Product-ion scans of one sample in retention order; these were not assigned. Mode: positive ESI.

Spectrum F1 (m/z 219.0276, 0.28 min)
|peak_mz|intensity|
|---|---|
|86.0941|33|
|130.0932|32|
|156.8871|63|
|162.9598|32|
|194.1804|49|
|216.9978|36|
|219.0285|999|

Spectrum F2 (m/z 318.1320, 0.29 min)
|peak_mz|intensity|
|---|---|
|98.0993|206|
|110.0707|239|
|112.8965|180|
|116.0771|187|
|126.0741|155|
|130.0485|187|
|137.0724|219|
|140.0683|999|
|140.0936|174|
|150.0774|155|
|153.9501|155|
|156.0387|180|
|156.0731|213|
|174.0775|161|
|174.8954|193|
|189.0036|193|
|206.0542|271|
|206.0912|193|
|214.0789|187|
|214.8498|168|
|220.1099|367|
|225.9698|174|
|229.1168|664|
|270.0644|180|
|282.1106|393|
|300.1190|548|
|315.9943|168|
|316.0201|206|

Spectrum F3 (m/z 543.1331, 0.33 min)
|peak_mz|intensity|
|---|---|
|127.0405|23|
|145.0517|16|
|149.0726|15|
|162.1030|12|
|174.0461|12|
|205.0889|13|
|208.0863|10|
|209.0964|11|
|231.1020|12|
|234.0942|34|
|238.0764|14|
|248.1138|12|
|252.1047|49|
|262.1162|11|
|272.0970|11|
|276.0659|14|
|278.0741|16|
|291.1330|14|
|296.0710|15|
|307.0449|14|
|308.0942|11|
|346.0670|12|
|365.1069|126|
|427.1607|11|
|436.1413|12|
|541.1791|28|
|541.2193|13|
|543.1358|999|

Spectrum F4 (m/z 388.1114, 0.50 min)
|peak_mz|intensity|
|---|---|
|84.0436|137|
|102.0594|32|
|127.0386|54|
|130.0497|249|
|131.0503|53|
|140.0169|34|
|142.0336|53|
|142.0516|36|
|177.0328|113|
|182.0817|64|
|208.0605|68|
|231.0430|116|
|235.0192|65|
|243.0438|81|
|245.0589|72|
|289.0544|42|
|306.0742|40|
|307.0827|103|
|313.0830|68|
|346.0889|234|
|355.0765|59|
|361.0936|49|
|370.0996|522|
|371.0995|68|
|379.1058|999|
|380.1054|128|
|386.1039|49|
|388.1118|119|

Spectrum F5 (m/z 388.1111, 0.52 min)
|peak_mz|intensity|
|---|---|
|84.0441|135|
|127.0406|44|
|130.0507|374|
|131.0466|55|
|140.0172|49|
|142.0317|32|
|177.0335|113|
|208.0616|96|
|231.0449|136|
|235.0238|74|
|238.0699|36|
|243.0415|69|
|245.0592|93|
|257.0778|48|
|295.0823|33|
|307.0865|53|
|308.0881|44|
|313.0846|44|
|315.0847|35|
|346.0904|225|
|355.0746|66|
|361.0933|45|
|370.1026|549|
|371.1022|58|
|379.1055|999|
|380.1061|151|
|386.1036|38|
|388.1101|86|

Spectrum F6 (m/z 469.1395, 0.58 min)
|peak_mz|intensity|
|---|---|
|85.0277|133|
|120.0804|231|
|127.0399|114|
|130.0515|77|
|137.0473|149|
|145.0496|999|
|146.0581|111|
|163.0606|75|
|166.0861|341|
|177.0336|167|
|208.0604|193|
|231.0480|150|
|238.0710|97|
|243.0450|97|
|245.0589|81|
|269.0955|76|
|274.0930|164|
|307.1009|95|
|379.1073|153|
|418.1099|74|
|433.1134|161|
|442.1186|464|
|443.1166|93|
|451.1262|675|
|452.1313|158|
|460.1356|591|
|461.1305|84|
|469.1339|104|

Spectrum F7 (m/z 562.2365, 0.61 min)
|peak_mz|intensity|
|---|---|
|132.1012|28|
|137.0465|96|
|144.1024|47|
|159.0277|33|
|161.0659|21|
|212.1275|47|
|230.1399|211|
|231.1431|22|
|248.1507|40|
|258.1355|211|
|259.1406|32|
|276.1452|975|
|277.1501|93|
|291.0751|35|
|294.1558|999|
|295.1575|98|

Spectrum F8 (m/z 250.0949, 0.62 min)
|peak_mz|intensity|
|---|---|
|106.0388|22|
|136.0281|26|
|136.0623|999|
|137.0627|74|
|155.0314|21|
|160.0767|30|
|161.0851|28|
|162.0663|36|
|169.9013|21|
|173.0592|28|
|173.0949|25|
|175.0445|25|
|191.0778|22|
|199.9919|24|
|207.0186|22|
|213.1292|21|
|215.0800|28|
|216.0877|21|
|226.9645|33|
|230.1337|22|
|231.9281|21|
|232.0831|25|
|232.1487|20|
|233.1631|21|
|234.0258|27|
|234.0982|221|
|250.0959|403|

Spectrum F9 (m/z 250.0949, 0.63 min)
|peak_mz|intensity|
|---|---|
|90.0536|36|
|100.1098|30|
|119.0367|71|
|132.9520|38|
|134.0611|74|
|136.0621|999|
|137.0506|45|
|138.0956|44|
|148.0103|58|
|148.0627|49|
|158.0827|44|
|161.0676|36|
|163.0330|28|
|170.0844|41|
|179.1177|28|
|181.0513|32|
|207.9723|25|
|216.0843|78|
|216.1036|54|
|222.0629|26|
|225.9751|29|
|231.1051|57|
|231.1341|39|
|232.1295|54|
|232.1631|67|
|233.0348|35|
|234.0957|122|
|250.0950|948|

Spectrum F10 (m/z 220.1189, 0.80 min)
|peak_mz|intensity|
|---|---|
|117.0211|104|
|122.0634|169|
|127.0328|82|
|133.0310|87|
|145.0144|91|
|175.1053|104|
|184.0985|134|
|185.0530|99|
|192.9486|87|
|201.0052|74|
|201.0727|164|
|202.0716|104|
|202.1050|74|
|203.1134|69|
|214.9869|108|
|220.1160|999|

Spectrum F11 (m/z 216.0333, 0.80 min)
|peak_mz|intensity|
|---|---|
|94.0625|83|
|108.0470|93|
|120.0466|100|
|128.9792|103|
|134.0603|53|
|135.0661|50|
|142.0823|60|
|152.0624|57|
|155.9748|110|
|158.0238|63|
|170.0833|137|
|170.1187|63|
|171.9305|77|
|181.0680|57|
|188.0364|83|
|204.0534|107|
|216.0327|999|

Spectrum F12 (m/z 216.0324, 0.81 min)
|peak_mz|intensity|
|---|---|
|113.0002|101|
|124.0461|78|
|124.0720|84|
|133.9478|54|
|135.0673|128|
|146.9941|54|
|152.0219|125|
|156.0651|64|
|165.0042|81|
|168.0667|95|
|169.0972|122|
|169.9983|81|
|170.0797|125|
|172.0568|81|
|172.1363|105|
|174.9884|61|
|186.0128|81|
|187.9016|57|
|188.0365|98|
|188.0936|101|
|189.0382|179|
|190.0278|84|
|195.0214|44|
|197.1044|91|
|201.1643|88|
|216.0316|999|

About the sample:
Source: Mus musculus
Acquired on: Bruker impact HD (Q-TOF)
Preparation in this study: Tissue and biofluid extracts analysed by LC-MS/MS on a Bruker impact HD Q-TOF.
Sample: treatment: poly(I:C) (maternal immune stimulation); time: embryonic day 17.5; material: maternal liver
Project: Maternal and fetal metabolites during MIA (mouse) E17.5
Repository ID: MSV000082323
